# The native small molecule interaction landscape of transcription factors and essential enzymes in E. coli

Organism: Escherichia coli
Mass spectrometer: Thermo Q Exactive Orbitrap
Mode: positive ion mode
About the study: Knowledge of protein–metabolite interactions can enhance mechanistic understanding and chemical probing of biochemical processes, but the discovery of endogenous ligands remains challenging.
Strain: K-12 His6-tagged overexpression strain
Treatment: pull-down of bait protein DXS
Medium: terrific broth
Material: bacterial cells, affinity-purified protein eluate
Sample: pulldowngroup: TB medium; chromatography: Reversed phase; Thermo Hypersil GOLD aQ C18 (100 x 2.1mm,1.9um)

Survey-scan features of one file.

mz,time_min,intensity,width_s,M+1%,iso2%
200.077,0.22,2.7e4,8,-,-
265.136,0.24,1.0e5,6,-,-
877.817,0.24,2.8e4,12,-,-
370.116,0.26,2.8e4,13,-,-
326.164,0.28,3.0e4,17,-,-
185.037,0.28,2.4e4,9,-,-
460.092,0.31,3.2e4,9,-,-
120.123,0.31,3.1e4,14,-,-
215.032,0.31,2.9e4,12,-,-
128.143,0.31,2.6e4,12,-,-
118.088,0.37,8.5e4,13,-,-
260.171,0.37,3.1e4,9,-,-
105.131,0.41,4.4e4,13,-,-
165.131,0.41,3.1e4,17,-,-
337.162,0.41,3.1e4,12,-,-
305.099,0.43,6.3e4,23,-,-
202.083,0.48,3.0e4,12,-,-
246.076,0.48,2.9e4,18,-,-
188.019,0.52,2.9e4,13,-,-
180.100,0.52,2.7e4,8,-,-
265.129,0.56,8.4e4,26,-,-
136.911,0.56,3.2e4,15,-,-
460.091,0.59,3.1e4,10,-,-
300.012,0.63,5.5e4,27,-,-
279.179,0.63,5.4e4,21,-,-
329.246,0.63,4.7e4,15,-,-
214.034,0.63,3.6e4,18,-,-
159.149,0.63,3.5e4,27,-,-
283.056,0.63,3.4e4,15,-,-
306.170,0.65,4.0e4,15,-,-
117.147,0.67,4.9e4,15,-,-
305.099,0.67,4.7e4,12,-,-
365.147,0.73,3.6e4,10,-,-
204.246,0.73,3.2e4,32,-,-
180.100,0.73,2.9e4,13,-,-
319.167,0.76,4.7e4,35,-,-
215.032,0.76,3.1e4,15,-,-
235.143,0.78,7.1e4,17,-,-
293.243,0.78,5.6e4,36,-,-
152.070,0.78,4.4e4,14,-,-
